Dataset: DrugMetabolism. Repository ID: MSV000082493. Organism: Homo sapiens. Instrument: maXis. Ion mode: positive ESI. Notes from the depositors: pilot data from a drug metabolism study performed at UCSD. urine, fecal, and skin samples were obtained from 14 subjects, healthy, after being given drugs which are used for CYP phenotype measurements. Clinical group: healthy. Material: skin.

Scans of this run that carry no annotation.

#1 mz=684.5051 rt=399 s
MZ         Intensity
=====================
87.039     18
108.083    48
115.072    26
117.089    100
137.103    64
157.118    21
159.134    15
166.127    14
175.119    21
175.136    46
233.175    35
262.203    18
291.214    16
307.264    33
337.118    13
338.105    29
339.109    13
365.136    19
366.148    33
541.391    13
681.564    16
682.557    18

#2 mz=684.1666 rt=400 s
MZ         Intensity
=====================
87.040     14
99.078     21
108.082    43
115.071    30
117.088    100
137.105    45
166.126    35
173.157    15
175.130    76
176.134    27
195.145    24
204.151    15
215.166    18
233.173    45
291.215    42
307.261    36
338.106    13
365.141    26
366.136    25
680.545    29
681.570    25
682.499    13

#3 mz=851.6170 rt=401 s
MZ         Intensity
=====================
101.094    29
116.076    16
117.087    100
137.106    38
159.137    17
166.128    33
175.133    65
176.136    33
195.144    20
204.151    25
233.173    75
283.271    18
291.216    33
299.063    18
300.059    15
302.211    17
310.242    16
359.199    16
484.354    26
541.412    16
847.636    24
848.677    25

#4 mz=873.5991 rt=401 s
MZ         Intensity
=====================
117.081    5
157.117    5
175.137    9
186.122    8
216.150    3
252.154    3
302.705    3
331.729    4
332.741    3
423.252    4
447.284    8
495.326    3
503.314    4
524.795    3
563.363    5
870.636    3
870.713    6
871.119    7
871.460    3
871.614    7
871.675    4
873.605    100

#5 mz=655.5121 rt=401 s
MZ         Intensity
=====================
91.049     9
97.097     8
116.116    11
123.037    10
137.102    10
147.115    8
166.122    9
173.146    8
214.156    8
225.170    10
337.106    100
338.108    89
339.110    44
365.154    8
409.254    10
452.095    9
479.445    8
617.104    12
652.499    10
652.606    9
653.532    8
655.518    79

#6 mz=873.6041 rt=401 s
MZ         Intensity
=====================
99.076     3
101.095    2
117.088    7
161.124    2
233.168    3
309.166    2
331.232    7
344.886    2
395.383    2
428.292    2
447.293    4
506.900    3
541.379    2
679.427    3
851.286    2
851.532    2
869.618    2
869.667    2
870.102    3
871.121    21
871.615    12
873.599    100

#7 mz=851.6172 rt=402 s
MZ         Intensity
=====================
87.040     22
99.076     29
108.082    20
115.068    30
117.087    55
137.104    54
157.120    40
159.133    26
166.128    31
175.132    84
200.121    19
204.152    29
215.141    25
215.164    21
231.163    22
233.177    100
234.171    16
262.196    30
291.215    75
349.261    32
372.107    16
847.623    21

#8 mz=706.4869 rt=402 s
MZ         Intensity
=====================
87.038     6
108.081    9
157.117    6
175.133    18
176.135    6
224.124    5
253.189    7
262.267    5
283.267    8
313.195    6
365.135    100
366.146    9
377.402    5
437.275    5
438.302    6
445.280    7
537.261    5
563.373    5
662.619    5
703.483    8
704.494    5
706.484    65

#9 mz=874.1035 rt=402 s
MZ         Intensity
=====================
117.087    2
175.131    4
186.120    2
217.102    3
251.195    2
349.255    3
389.261    2
505.340    5
563.381    4
621.417    3
679.460    2
796.557    2
862.612    3
870.124    3
870.595    3
871.120    16
871.550    2
871.620    9
871.676    5
872.127    11
872.593    30
874.102    100

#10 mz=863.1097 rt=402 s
MZ         Intensity
=====================
99.079     35
101.093    60
117.089    43
175.132    81
186.121    69
215.143    58
244.166    100
270.706    41
273.187    35
331.225    44
360.251    57
389.252    45
447.301    64
505.334    53
563.382    46
564.381    36
621.411    41
679.453    63
737.505    47
795.547    42
859.084    91
859.579    64

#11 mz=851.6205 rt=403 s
MZ         Intensity
=====================
99.077     28
101.092    29
108.082    45
117.088    100
118.093    14
137.101    23
157.122    29
159.134    25
166.127    26
175.133    95
176.134    15
204.151    51
233.174    79
235.159    17
262.200    39
271.199    15
291.220    64
309.226    15
320.241    23
349.250    23
425.311    14
541.390    18

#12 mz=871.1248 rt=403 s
MZ         Intensity
=====================
99.076     21
117.089    33
176.137    27
186.127    60
233.172    26
235.155    25
244.170    24
273.189    19
302.210    38
302.711    29
445.257    19
447.283    18
448.299    24
563.378    31
679.458    31
737.494    24
795.528    26
854.585    23
863.104    37
868.639    19
869.153    19
871.116    100

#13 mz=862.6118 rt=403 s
MZ         Intensity
=====================
99.075     49
117.089    26
157.103    28
175.132    78
186.122    37
215.144    65
233.174    36
235.163    27
243.159    25
244.167    54
273.187    90
302.206    50
331.225    36
447.294    45
505.334    39
563.382    32
621.413    35
679.463    29
737.499    31
858.582    44
859.075    100
859.577    44

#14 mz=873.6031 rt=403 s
MZ         Intensity
=====================
117.087    1
157.114    1
175.133    2
186.125    4
215.147    2
216.152    1
233.175    2
309.272    1
418.779    1
447.287    1
505.339    3
563.374    1
621.418    1
737.511    3
853.579    2
869.659    1
870.110    2
870.477    2
870.617    3
871.126    8
871.620    7
873.601    100

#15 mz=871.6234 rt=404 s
MZ         Intensity
=====================
155.104    10
157.104    13
175.131    21
244.168    13
273.183    13
291.216    10
389.266    25
437.779    10
505.339    10
563.367    11
621.413    15
622.411    13
679.465    15
737.488    17
795.541    20
796.543    10
853.575    13
863.123    10
867.547    12
869.658    18
870.118    20
871.625    100

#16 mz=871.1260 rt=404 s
MZ         Intensity
=====================
101.094    29
115.069    29
157.116    25
175.133    51
186.125    26
215.165    43
233.174    29
302.214    40
331.204    37
331.234    36
389.252    34
445.271    26
447.285    35
505.341    65
506.342    34
563.383    36
621.434    41
737.503    45
764.036    24
862.609    27
867.588    23
871.127    100

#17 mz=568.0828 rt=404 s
MZ         Intensity
=====================
87.040     24
101.091    14
108.083    50
115.075    18
117.087    60
137.107    28
158.128    10
166.128    14
175.133    37
233.179    14
251.189    8
262.191    13
281.298    16
282.279    14
291.214    11
309.238    14
310.316    15
411.363    100
412.364    20
425.305    9
565.574    10
566.416    9

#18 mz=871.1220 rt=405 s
MZ         Intensity
=====================
99.077     16
175.135    15
186.119    20
215.161    17
233.167    20
237.115    16
244.165    39
273.186    21
302.206    20
331.236    14
389.250    16
447.281    12
447.310    12
505.336    21
563.375    22
621.420    32
679.462    22
737.499    16
738.501    13
795.536    21
854.588    12
871.121    100

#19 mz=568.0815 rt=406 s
MZ         Intensity
=====================
99.078     31
108.083    99
115.072    24
117.086    100
137.105    68
157.120    17
166.127    53
173.117    25
175.132    79
176.134    15
204.153    20
231.159    20
233.174    26
234.186    15
281.295    17
291.217    22
311.315    15
347.243    13
367.256    18
411.361    41
412.364    17
565.562    25

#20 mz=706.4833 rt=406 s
MZ         Intensity
=====================
87.042     7
108.081    8
117.088    10
157.122    7
166.128    7
175.131    10
186.122    8
215.165    6
233.173    11
261.135    5
267.170    6
325.230    5
365.136    100
366.138    26
467.803    8
496.337    5
496.830    5
554.374    5
641.440    6
703.508    7
704.502    13
706.484    83

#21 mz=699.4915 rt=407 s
MZ         Intensity
=====================
81.026     50
117.089    68
159.138    47
175.132    64
186.123    64
215.145    93
233.175    52
244.167    58
247.830    100
267.179    60
302.710    57
306.202    43
380.247    52
389.259    58
438.289    46
467.308    66
496.329    63
496.829    68
497.331    45
554.367    56
696.526    55
699.484    62

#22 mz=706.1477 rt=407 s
MZ         Intensity
=====================
108.084    7
117.088    26
137.105    6
157.100    5
175.133    17
186.121    5
233.171    8
273.190    7
283.257    7
291.216    6
305.875    6
365.074    5
365.138    77
366.141    24
380.241    6
438.282    4
496.328    6
554.877    4
679.454    5
703.562    5
704.483    5
706.146    100

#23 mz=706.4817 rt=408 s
MZ         Intensity
=====================
82.027     5
99.076     12
117.087    15
137.105    9
157.121    5
175.132    34
186.123    4
215.142    6
227.200    6
233.171    6
291.216    7
325.221    7
365.136    83
366.138    20
367.270    6
409.775    6
447.289    5
465.342    8
468.315    5
704.493    11
704.847    8
706.485    100

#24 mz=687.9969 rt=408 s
MZ         Intensity
=====================
99.077     22
101.092    18
108.082    65
115.072    37
117.088    100
137.109    13
157.121    19
166.128    25
175.132    63
195.154    10
214.157    11
215.153    23
233.176    49
234.181    13
253.842    11
262.198    12
291.206    10
367.266    13
447.293    9
563.377    9
685.434    9
686.446    13

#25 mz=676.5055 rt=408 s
MZ         Intensity
=====================
87.040     3
115.068    3
115.107    6
117.088    12
173.149    9
175.130    11
177.133    3
233.173    8
251.188    3
268.008    8
281.237    3
291.213    3
294.277    3
308.278    3
313.272    4
337.103    48
338.110    3
339.096    3
365.137    100
366.141    18
367.170    3
595.545    3

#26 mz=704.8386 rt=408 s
MZ         Intensity
=====================
108.083    12
117.089    21
155.074    10
175.134    24
186.122    15
227.205    10
232.111    9
233.167    13
283.272    13
299.159    11
305.873    16
319.681    10
331.214    10
365.136    100
366.137    10
371.127    10
441.307    10
467.815    9
546.895    9
701.553    15
702.485    15
702.571    13

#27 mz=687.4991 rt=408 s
MZ         Intensity
=====================
87.040     23
99.076     18
101.092    20
108.083    36
115.072    28
117.088    100
137.105    41
157.121    21
166.126    32
173.152    11
175.130    79
185.132    8
195.147    22
204.155    19
214.154    9
215.149    8
233.174    55
234.179    8
243.176    8
273.190    9
291.219    11
685.440    10

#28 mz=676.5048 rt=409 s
MZ         Intensity
=====================
108.089    4
115.109    5
117.089    11
157.118    4
161.126    3
173.152    9
175.129    8
176.147    3
186.114    4
193.162    3
233.170    9
267.168    6
307.265    5
331.243    4
337.104    53
338.107    16
365.136    100
366.137    7
381.236    3
673.451    4
673.537    3
674.487    3

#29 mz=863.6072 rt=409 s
MZ         Intensity
=====================
99.076     34
101.092    51
117.088    61
157.104    35
175.131    61
186.124    100
215.144    61
233.173    57
244.168    53
273.188    51
302.210    65
331.214    36
389.251    68
447.291    54
505.333    39
563.373    86
621.417    57
679.457    61
737.500    43
738.505    29
795.555    36
853.581    35

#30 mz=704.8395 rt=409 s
MZ         Intensity
=====================
117.087    22
137.103    7
175.133    22
215.137    7
227.201    13
233.177    17
247.828    10
283.264    27
306.206    18
357.203    11
365.137    100
366.147    8
389.247    7
415.241    8
437.281    9
505.317    9
650.565    10
679.466    12
699.491    13
701.537    25
702.559    17
704.830    7
